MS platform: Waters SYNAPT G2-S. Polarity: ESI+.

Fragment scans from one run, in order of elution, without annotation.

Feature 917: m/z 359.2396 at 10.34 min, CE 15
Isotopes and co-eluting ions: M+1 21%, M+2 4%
# above 30% of base peak
359.239
# 5-30%
104.893,123.956,125.004,164.928,177.090,178.827,200.863,210.801,221.104,224.027,238.007,241.151,247.181,261.327,274.342,276.908,282.034,283.286,283.939,283.960,284.727,289.963,290.786,292.821,306.249,310.148,313.239,313.709,314.796,316.364,320.042,329.969,331.093,346.062,354.980

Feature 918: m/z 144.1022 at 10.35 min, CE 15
# above 30% of base peak
100.110,105.955,115.058,128.048,128.052,131.072,144.100
# 5-30%
117.985

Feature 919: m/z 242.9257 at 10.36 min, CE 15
# above 30% of base peak
100.115,132.081,147.090,159.082,163.916,182.117,187.087,200.107,201.142,208.976,217.149,239.847
# 5-30%
121.073,201.049

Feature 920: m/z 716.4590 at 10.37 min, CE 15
# above 30% of base peak
158.962,174.939,244.922,418.139,446.807,536.567,616.489,673.418,716.456
# 5-30%
200.860,202.854,207.137,242.930,243.146,300.798,307.994,336.840,367.192,378.899,400.980,415.092,482.733,514.856,516.002,521.849,537.066,563.974,580.860,625.930,626.860,629.895,633.805,659.735,681.923,705.384,714.636

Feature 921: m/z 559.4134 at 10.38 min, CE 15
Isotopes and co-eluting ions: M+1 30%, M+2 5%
# above 30% of base peak
122.925,125.114,154.971,156.044,168.988,184.888,185.884,185.893,191.028,195.101,219.063,231.057,233.059,252.833,254.850,254.874,272.847,283.265,286.836,287.840,292.812,304.755,317.130,321.014,357.044,384.764,396.282,447.316,470.473,473.397,525.408

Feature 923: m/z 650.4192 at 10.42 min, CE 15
# above 30% of base peak
650.422
# 5-30%
106.948,112.895,158.968,175.940,182.966,219.037,226.950,226.959,227.954,242.921,242.929,291.199,309.026,332.121,348.334,389.048,402.754,413.803,446.184,449.742,449.851,492.735,523.364,551.480,571.593,585.197,623.380,629.468,648.919
# below 5%
158.961,195.995,235.057,243.139,315.822,424.691

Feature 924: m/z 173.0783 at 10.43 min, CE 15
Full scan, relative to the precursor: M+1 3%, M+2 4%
# above 30% of base peak
118.066,124.087,130.042,133.075,147.074,147.082,149.080,158.100,160.076

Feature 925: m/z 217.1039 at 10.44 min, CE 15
# above 30% of base peak
123.089,130.064,150.102,159.067,159.097,160.064,160.086,161.094,162.038,175.112,175.121,190.130,217.107

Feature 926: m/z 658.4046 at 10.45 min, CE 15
# above 30% of base peak
174.941,184.891,305.058,320.866,329.125,346.789,364.793,371.107,381.025,390.852,401.343,431.902,485.346,496.430,502.344,511.396,521.578,585.380
# 5-30%
135.004,218.917,218.963,263.058,279.840,317.109,317.758,336.835,340.919,365.049,385.930,386.021,409.772,453.083,556.604,614.070,623.323

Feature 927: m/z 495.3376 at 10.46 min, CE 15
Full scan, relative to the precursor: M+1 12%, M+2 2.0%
# above 30% of base peak
107.967,158.963,200.865,359.138,367.177,495.334
# 5-30%
151.144,164.118,179.082,218.834,220.102,226.878,226.951,242.918,257.018,314.280,336.350,346.785,347.253,360.101,361.144,402.288,408.304,435.411,448.099

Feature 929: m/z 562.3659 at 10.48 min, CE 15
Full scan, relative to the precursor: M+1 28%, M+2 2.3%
# above 30% of base peak
562.367
# 5-30%
155.191,252.167,311.201,318.792,373.755,380.140
# below 5%
117.864,120.982,184.890,192.125,206.972,211.961,235.808,276.907,297.098,322.866,339.348,349.680,353.829,356.336,375.155,376.014,384.407,395.267,408.326,420.922,430.153,445.089,466.386,473.395,476.714,495.288,535.791,545.635,555.979

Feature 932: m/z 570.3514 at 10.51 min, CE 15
# above 30% of base peak
106.949,114.891,122.029,162.012,179.029,184.889,185.889,216.839,219.037,230.979,232.806,232.943,278.015,282.843,301.797,319.931,345.368,367.045,368.787,425.292,473.376,487.324,496.132,503.212,503.825,504.727,505.223,535.246,540.353,557.450

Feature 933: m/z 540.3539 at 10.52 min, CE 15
# above 30% of base peak
200.859,247.054,268.849,286.973,329.145,360.445,399.747,429.845,433.209,540.355
# 5-30%
159.006,164.037,203.864,216.841,278.777,279.035,302.812,316.821,338.833,387.240,401.162,423.147,426.982,467.960,469.350,478.534,481.149,521.316

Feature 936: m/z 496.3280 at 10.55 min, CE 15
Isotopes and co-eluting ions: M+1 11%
# above 30% of base peak
496.332
# 5-30%
126.048,131.008,158.968,159.904,214.094,215.887,216.920,224.025,227.257,242.192,278.077,285.771,294.815,313.762,331.121,337.027,341.010,345.851,346.260,350.801,360.817,368.766,369.777,373.786,377.832,404.810,427.524,427.750,433.722,444.702,444.900,448.893,467.851,475.373,475.858

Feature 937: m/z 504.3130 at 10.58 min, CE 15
# above 30% of base peak
136.178,158.965,174.936,174.941,184.887,218.836,232.809,234.034,270.996,306.854,367.010,370.981,371.164
# 5-30%
186.910,191.027,216.831,268.181,303.162,319.761,390.857,455.454,480.306,488.910,504.318

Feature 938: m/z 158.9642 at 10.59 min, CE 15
# above 30% of base peak
134.073,143.064,145.091,146.036,147.094

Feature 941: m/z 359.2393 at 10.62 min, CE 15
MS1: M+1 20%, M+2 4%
# above 30% of base peak
359.239
# 5-30%
101.102,123.028,130.089,139.009,146.084,149.810,161.134,174.924,175.100,178.183,182.821,196.940,212.173,216.253,219.780,221.850,234.106,238.266,253.204,256.275,256.962,272.849,275.792,289.244,289.842,295.713,301.109,303.750,312.976,314.929,315.001,318.035,330.140,330.272,332.901

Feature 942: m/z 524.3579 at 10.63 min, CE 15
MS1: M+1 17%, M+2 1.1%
# above 30% of base peak
524.359
# below 5%
184.890,185.892,225.086,226.004,238.884,243.260,244.764,248.990,252.877,271.905,296.345,299.180,327.310,348.948,349.037,349.125,350.879,361.213,366.108,370.671,373.231,379.235,390.232,392.834,394.674,423.421,428.844,443.955,455.412,460.233,473.150,474.569,477.091,485.772,486.320

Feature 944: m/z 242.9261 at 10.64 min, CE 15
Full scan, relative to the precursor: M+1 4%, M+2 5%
# above 30% of base peak
103.055,129.071,131.049,165.119,171.106,172.108,173.105,174.102,182.090,184.109,186.115,187.118,188.149,211.059
# 5-30%
185.069,217.112

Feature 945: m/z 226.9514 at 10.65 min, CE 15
# above 30% of base peak
116.073,117.055,143.062,144.084,149.072,149.082,157.078,187.083,188.118,200.132,215.097
# 5-30%
134.095,146.094,158.068,168.077,175.149,183.206,215.105

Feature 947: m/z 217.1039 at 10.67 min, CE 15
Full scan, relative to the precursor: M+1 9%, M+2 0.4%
# above 30% of base peak
101.945,103.053,103.108,104.047,104.963,105.046,107.002,112.879,113.871,115.844,117.072,120.074,120.844,125.081,133.085,137.056,138.008,146.159,147.022,150.129,156.129,159.891,161.092,161.100,162.150,170.912,173.056,176.990,177.051,178.116,188.921,188.940,190.109,192.054,195.028,206.939

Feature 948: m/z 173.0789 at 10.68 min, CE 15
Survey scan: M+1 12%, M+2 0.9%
# above 30% of base peak
106.066,121.077,121.101,134.085,135.090,143.075,144.077,145.049,145.055,146.072,146.097,147.059,148.089,158.098,160.087
# 5-30%
101.888,132.902

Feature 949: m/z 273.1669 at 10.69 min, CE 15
# above 30% of base peak
259.120,261.293,273.163,273.171
# 5-30%
156.092,158.046,163.096,166.148,182.095,196.115,215.171,227.104,229.135,258.086

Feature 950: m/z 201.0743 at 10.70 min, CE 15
# above 30% of base peak
111.091,118.065,133.072,136.087,147.053,147.093,163.092,174.091
# 5-30%
128.053,145.074

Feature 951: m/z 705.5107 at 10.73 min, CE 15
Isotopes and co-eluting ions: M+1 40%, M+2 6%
# above 30% of base peak
184.890,226.951,228.970,288.050,317.142,368.804,373.114,416.938,418.805,428.488,454.764,459.283,461.744,519.325,524.885,531.434,568.872
# 5-30%
106.951,160.898,210.933,242.926,245.069,271.230,296.903,297.832,310.832,343.977,373.988,384.192,427.137,469.345,500.330,508.809,514.792,678.879,705.506

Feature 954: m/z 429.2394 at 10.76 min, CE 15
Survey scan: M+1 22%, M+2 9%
# above 30% of base peak
158.960,158.965,160.898,160.969,163.106,164.925,182.965,189.010,208.206,219.833,238.164,246.866,257.287,262.121,282.157,294.080,311.290,311.302,321.145,322.325,323.041,324.017,344.911,368.136,370.325,373.182,378.188,384.414,385.203,387.176,389.203,393.297,400.873,411.360,412.271,429.244

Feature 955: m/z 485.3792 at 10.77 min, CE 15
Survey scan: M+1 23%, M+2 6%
# above 30% of base peak
485.380
# 5-30%
223.160,407.911
# below 5%
135.977,142.862,158.964,216.952,217.117,218.004,220.178,224.037,226.255,267.046,282.823,298.003,369.407,371.265,418.954,424.295,429.402,430.913,479.156,479.394,481.191

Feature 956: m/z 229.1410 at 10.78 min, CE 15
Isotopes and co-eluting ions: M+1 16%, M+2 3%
# above 30% of base peak
117.069,131.071,132.043,143.060,148.086,158.097,170.074,174.033,174.126,186.106,187.078,189.118,197.037,212.068
# 5-30%
130.067,157.078,189.113,201.067,201.117

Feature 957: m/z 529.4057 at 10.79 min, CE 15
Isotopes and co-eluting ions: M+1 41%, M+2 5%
# above 30% of base peak
106.951,114.892,122.922,158.968,184.892,192.102,200.863,238.883,240.848,262.754,273.698,305.131,309.085,329.175,342.688,365.136,394.300,396.078,396.841,415.094,426.792,445.140,466.682,476.824,511.170,529.400,529.410
# 5-30%
200.858,244.094,250.876

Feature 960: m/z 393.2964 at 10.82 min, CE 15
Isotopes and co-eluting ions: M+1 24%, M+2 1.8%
# above 30% of base peak
124.922,146.072,166.084,302.103,310.228,314.970,318.950,343.104,357.320,373.156,376.370,377.140,383.695,389.358
# 5-30%
136.854,200.860,230.046,237.007,247.055,284.806,322.199,328.185,338.283,349.228

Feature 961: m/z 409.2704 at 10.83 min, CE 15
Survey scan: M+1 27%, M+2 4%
# above 30% of base peak
121.105,135.003,171.004,191.047,219.975,247.209,288.113,301.138,301.146,341.126,341.200,379.182,400.949

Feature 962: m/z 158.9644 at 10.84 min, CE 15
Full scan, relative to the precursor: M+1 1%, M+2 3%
# above 30% of base peak
102.954,117.055,132.082,143.073,145.076,148.076

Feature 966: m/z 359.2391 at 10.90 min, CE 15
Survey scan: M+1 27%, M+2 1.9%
# above 30% of base peak
359.238
# 5-30%
172.086,191.165,356.794
# below 5%
145.073,224.028,245.023,269.140,273.704,278.741,297.701,313.204

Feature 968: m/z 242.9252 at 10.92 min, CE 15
# above 30% of base peak
114.959,120.086,123.093,142.121,147.080,162.108,174.130,182.101,185.066,195.108,202.053,203.135,204.141,211.125,214.120,228.146

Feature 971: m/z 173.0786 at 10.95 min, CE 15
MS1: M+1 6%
# above 30% of base peak
100.901,103.932,104.941,109.077,121.002,123.096,123.842,129.061,130.036,133.075,134.077,139.885,144.054,144.078,145.134,146.869,151.935,152.128,152.172,158.097,159.098,163.007,166.836,170.109,173.080

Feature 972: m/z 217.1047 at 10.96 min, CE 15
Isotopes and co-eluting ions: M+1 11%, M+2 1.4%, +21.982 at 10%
# above 30% of base peak
103.895,106.068,115.054,115.863,119.059,129.073,131.077,132.070,135.105,136.073,143.068,143.074,146.971,148.089,160.089,161.072,163.089,174.123,176.120,186.210,190.105,201.075

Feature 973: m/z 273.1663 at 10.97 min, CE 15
# above 30% of base peak
133.088,181.910,273.166
# 5-30%
115.094,130.078,135.090,142.066,143.042,155.088,155.092,169.856,200.087,214.109,229.080,230.748,244.091

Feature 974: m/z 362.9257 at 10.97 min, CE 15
# above 30% of base peak
146.094,158.964,186.911,208.111,257.980,262.859,265.962,269.107,288.928,306.108

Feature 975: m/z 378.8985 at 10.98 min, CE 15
# above 30% of base peak
142.937,214.138,222.911,236.731,255.178,263.844,308.055,337.105,338.158,339.155,363.172
# 5-30%
106.950

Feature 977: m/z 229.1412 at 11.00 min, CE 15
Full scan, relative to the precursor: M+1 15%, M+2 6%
# above 30% of base peak
102.134,108.055,110.999,112.000,120.081,130.019,130.066,132.046,136.087,144.082,147.087,147.098,148.073,158.043,158.071,159.124,160.097,164.976,170.855,171.106,172.814,174.025,176.059,178.895,181.039,182.910,184.216,189.111,196.881,203.135,212.004,214.094,214.145,215.274,226.002,229.142
